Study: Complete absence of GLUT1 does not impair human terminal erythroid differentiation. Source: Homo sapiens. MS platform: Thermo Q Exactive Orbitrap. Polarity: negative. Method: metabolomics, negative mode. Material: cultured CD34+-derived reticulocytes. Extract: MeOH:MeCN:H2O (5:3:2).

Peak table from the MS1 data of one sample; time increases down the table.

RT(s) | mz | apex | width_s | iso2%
115 | 533.288 | 6.9e4 | 2 | -
115 | 199.133 | 6.6e4 | 3 | -
115 | 277.144 | 4.7e4 | 2 | -
115 | 425.110 | 4.2e4 | 2 | -
115 | 305.215 | 2.3e4 | 2 | -
115 | 409.145 | 2.0e4 | 2 | -
115 | 243.160 | 1.7e4 | 4 | -
115 | 337.184 | 1.7e4 | 2 | -
115 | 211.127 | 1.5e4 | 12 | -
115 | 255.160 | 1.1e4 | 4 | -
115 | 746.554 | 1.0e4 | 13 | -
115 | 173.044 | 7.3e3 | 15 | -
115 | 227.128 | 6.1e3 | 5 | -
115 | 219.087 | 6.1e3 | 6 | -
115 | 355.231 | 5.1e3 | 6 | -
115 | 180.033 | 5.0e3 | 5 | -
115 | 223.133 | 4.6e3 | 7 | -
116 | 216.853 | 3.9e4 | 7 | -
116 | 421.226 | 3.3e4 | 2 | -
116 | 265.181 | 3.2e4 | 2 | -
116 | 257.176 | 3.1e4 | 2 | -
116 | 380.257 | 2.2e4 | 9 | -
116 | 211.133 | 1.5e4 | 3 | -
116 | 269.212 | 1.4e4 | 2 | -
116 | 815.554 | 1.1e4 | 7 | -
116 | 217.853 | 8.5e3 | 6 | -
116 | 829.571 | 7.6e3 | 8 | -
116 | 582.377 | 6.3e3 | 3 | -
117 | 307.155 | 4.0e4 | 2 | -
117 | 270.207 | 3.3e4 | 3 | -
117 | 407.187 | 3.3e4 | 3 | -
117 | 291.160 | 2.8e4 | 5 | -
117 | 350.210 | 2.2e4 | 3 | -
117 | 225.149 | 1.5e4 | 7 | -
117 | 303.200 | 7.0e3 | 2 | -
117 | 285.170 | 5.7e3 | 6 | -
117 | 351.134 | 4.7e4 | 2 | -
117 | 378.153 | 3.9e4 | 2 | -
117 | 393.101 | 3.6e4 | 2 | -
117 | 699.246 | 2.0e4 | 2 | -
117 | 343.212 | 1.5e4 | 2 | -
117 | 209.154 | 5.6e4 | 2 | -
117 | 387.286 | 2.8e4 | 2 | -
117 | 372.166 | 1.4e4 | 2 | -
118 | 317.179 | 5.2e4 | 2 | -
118 | 417.210 | 4.6e4 | 2 | -
118 | 353.216 | 3.2e4 | 2 | -
118 | 345.147 | 1.7e4 | 1 | -
118 | 748.569 | 6.5e4 | 11 | -
118 | 381.231 | 6.4e4 | 2 | -
118 | 315.058 | 5.4e4 | 2 | -
118 | 321.210 | 4.6e4 | 1 | -
118 | 425.258 | 4.2e4 | 1 | -
118 | 351.034 | 3.0e4 | 2 | -
118 | 538.314 | 1.9e4 | 2 | -
118 | 373.045 | 1.7e4 | 3 | -
118 | 738.540 | 1.1e4 | 11 | -
118 | 678.363 | 9.9e3 | 4 | -
118 | 765.559 | 9.0e3 | 10 | -
118 | 819.497 | 6.8e3 | 7 | -
118 | 238.094 | 4.6e3 | 2 | -
119 | 305.067 | 4.1e4 | 2 | -
119 | 622.336 | 3.5e4 | 2 | -
119 | 229.180 | 2.5e4 | 3 | -
119 | 469.283 | 1.9e4 | 2 | -
119 | 792.527 | 1.5e4 | 4 | -
119 | 165.018 | 6.5e3 | 13 | -
119 | 229.144 | 6.2e3 | 2 | -
119 | 796.548 | 6.2e3 | 5 | -
119 | 160.934 | 5.8e4 | 4 | -
119 | 364.249 | 5.0e4 | 1 | -
119 | 192.066 | 4.8e4 | 2 | -
119 | 277.144 | 3.1e4 | 2 | -
119 | 201.065 | 1.8e4 | 2 | -
119 | 449.182 | 1.6e4 | 1 | -
119 | 717.526 | 1.4e4 | 8 | -
119 | 481.299 | 1.3e4 | 2 | -
119 | 237.149 | 7.1e3 | 10 | -
119 | 421.262 | 6.1e3 | 7 | -
120 | 449.312 | 6.8e4 | 1 | -
120 | 551.380 | 4.7e4 | 1 | -
120 | 309.205 | 4.3e4 | 1 | -
120 | 832.510 | 3.7e4 | 6 | -
120 | 271.191 | 2.5e4 | 2 | -
120 | 816.575 | 2.3e4 | 7 | -
120 | 437.267 | 2.0e4 | 3 | -
120 | 227.068 | 1.7e4 | 1 | -
120 | 862.559 | 1.6e4 | 11 | -
120 | 790.595 | 1.5e4 | 6 | -
120 | 743.542 | 1.4e4 | 6 | -
120 | 900.670 | 1.3e4 | 1 | -
120 | 650.367 | 1.3e4 | 2 | -
120 | 193.086 | 1.1e4 | 3 | -
120 | 228.085 | 1.1e4 | 2 | -
120 | 251.165 | 1.1e4 | 6 | -
120 | 161.934 | 1.0e4 | 4 | -
120 | 858.523 | 9.9e3 | 7 | -
120 | 830.497 | 9.1e3 | 5 | -
120 | 371.226 | 8.7e3 | 18 | -
120 | 279.233 | 7.7e3 | 4 | -
120 | 874.494 | 5.0e3 | 4 | -
120 | 275.036 | 6.0e4 | 1 | -
120 | 761.581 | 4.0e4 | 5 | -
120 | 824.544 | 2.8e4 | 6 | -
120 | 277.033 | 2.7e4 | 1 | -
120 | 193.159 | 2.7e4 | 1 | -
120 | 482.254 | 2.5e4 | 6 | -
120 | 299.026 | 2.5e4 | 2 | -
120 | 299.186 | 2.4e4 | 2 | -
120 | 383.174 | 2.4e4 | 2 | -
120 | 764.556 | 2.4e4 | 8 | -
120 | 745.550 | 2.3e4 | 12 | -
120 | 311.117 | 1.8e4 | 13 | -
120 | 219.175 | 1.7e4 | 4 | -
120 | 773.581 | 1.4e4 | 3 | -
120 | 782.497 | 1.0e4 | 8 | -
120 | 719.534 | 1.0e4 | 11 | -
120 | 850.560 | 9.6e3 | 10 | -
120 | 409.261 | 9.5e3 | 5 | -
120 | 794.533 | 9.3e3 | 5 | -
120 | 800.544 | 8.6e3 | 6 | -
120 | 701.533 | 8.4e3 | 5 | -
120 | 784.512 | 8.2e3 | 7 | -
120 | 347.094 | 7.7e3 | 7 | -
120 | 824.509 | 7.6e3 | 2 | -
120 | 833.610 | 7.6e3 | 8 | -
120 | 197.117 | 7.3e3 | 10 | -
120 | 848.485 | 7.0e3 | 2 | -
120 | 227.022 | 5.6e4 | 1 | -
120 | 788.546 | 3.9e4 | 6 | -
120 | 74.988 | 2.8e4 | 2 | -
120 | 910.454 | 2.7e4 | 6 | 28
120 | 554.346 | 2.7e4 | 6 | -
120 | 830.591 | 2.2e4 | 4 | -
120 | 249.186 | 2.1e4 | 1 | -
120 | 357.122 | 2.1e4 | 13 | -
120 | 814.549 | 2.0e4 | 8 | -
120 | 749.572 | 1.9e4 | 10 | -
120 | 307.155 | 1.8e4 | 3 | -
120 | 841.578 | 1.7e4 | 5 | -
120 | 819.595 | 1.1e4 | 4 | -
120 | 826.523 | 1.1e4 | 5 | -
120 | 92.020 | 1.0e4 | 1 | -
120 | 818.530 | 9.3e3 | 4 | -
120 | 888.574 | 8.4e3 | 4 | -
120 | 213.055 | 8.4e3 | 3 | -
120 | 509.260 | 6.9e3 | 4 | -
121 | 249.113 | 3.5e4 | 2 | -
121 | 241.039 | 2.3e4 | 3 | -
121 | 737.537 | 2.1e4 | 11 | -
121 | 283.191 | 1.5e4 | 5 | -
121 | 722.513 | 1.3e4 | 6 | -
121 | 155.106 | 1.2e4 | 5 | -
121 | 820.555 | 1.2e4 | 6 | -
121 | 796.513 | 1.1e4 | 6 | -
121 | 739.537 | 8.4e3 | 11 | -
121 | 406.271 | 7.8e3 | 6 | -
121 | 759.566 | 7.8e3 | 9 | -
121 | 791.599 | 6.4e3 | 4 | -
121 | 376.226 | 3.2e4 | 4 | -
121 | 177.091 | 2.2e4 | 2 | -
121 | 760.513 | 2.1e4 | 5 | -
121 | 787.533 | 1.9e4 | 6 | -
121 | 297.170 | 1.6e4 | 2 | -
121 | 687.546 | 1.2e4 | 12 | -
121 | 728.559 | 8.4e3 | 5 | -
122 | 197.154 | 4.5e4 | 2 | -
122 | 463.231 | 2.9e4 | 2 | -
122 | 844.607 | 1.8e4 | 6 | -
122 | 87.043 | 9.5e3 | 3 | -
122 | 778.562 | 9.4e3 | 13 | -
122 | 128.958 | 5.4e3 | 3 | -
122 | 241.144 | 6.3e4 | 2 | -
122 | 403.252 | 2.2e4 | 22 | -
122 | 167.107 | 1.3e4 | 2 | -
122 | 864.575 | 1.2e4 | 9 | -
122 | 870.622 | 7.5e3 | 4 | -
122 | 726.544 | 6.6e3 | 5 | -
122 | 169.086 | 6.5e3 | 3 | -
122 | 313.165 | 6.1e3 | 3 | -
122 | 279.160 | 5.3e3 | 3 | -
122 | 123.901 | 4.9e3 | 3 | -
122 | 813.545 | 6.7e4 | 8 | -
122 | 243.196 | 3.1e4 | 3 | -
122 | 819.550 | 1.8e4 | 7 | -
122 | 789.549 | 1.8e4 | 6 | -
122 | 287.186 | 1.6e4 | 2 | -
122 | 832.607 | 1.5e4 | 9 | -
122 | 185.117 | 7.5e3 | 2 | -
122 | 94.979 | 6.8e3 | 3 | -
122 | 225.007 | 6.4e3 | 2 | -
123 | 786.530 | 4.1e4 | 9 | -
123 | 258.052 | 3.8e4 | 1 | -
123 | 405.267 | 2.2e4 | 18 | -
123 | 429.180 | 1.8e4 | 7 | -
123 | 752.551 | 1.7e4 | 7 | -
123 | 377.272 | 1.6e4 | 7 | -
123 | 852.575 | 1.4e4 | 6 | -
123 | 243.160 | 1.2e4 | 4 | -
123 | 733.550 | 1.2e4 | 8 | -
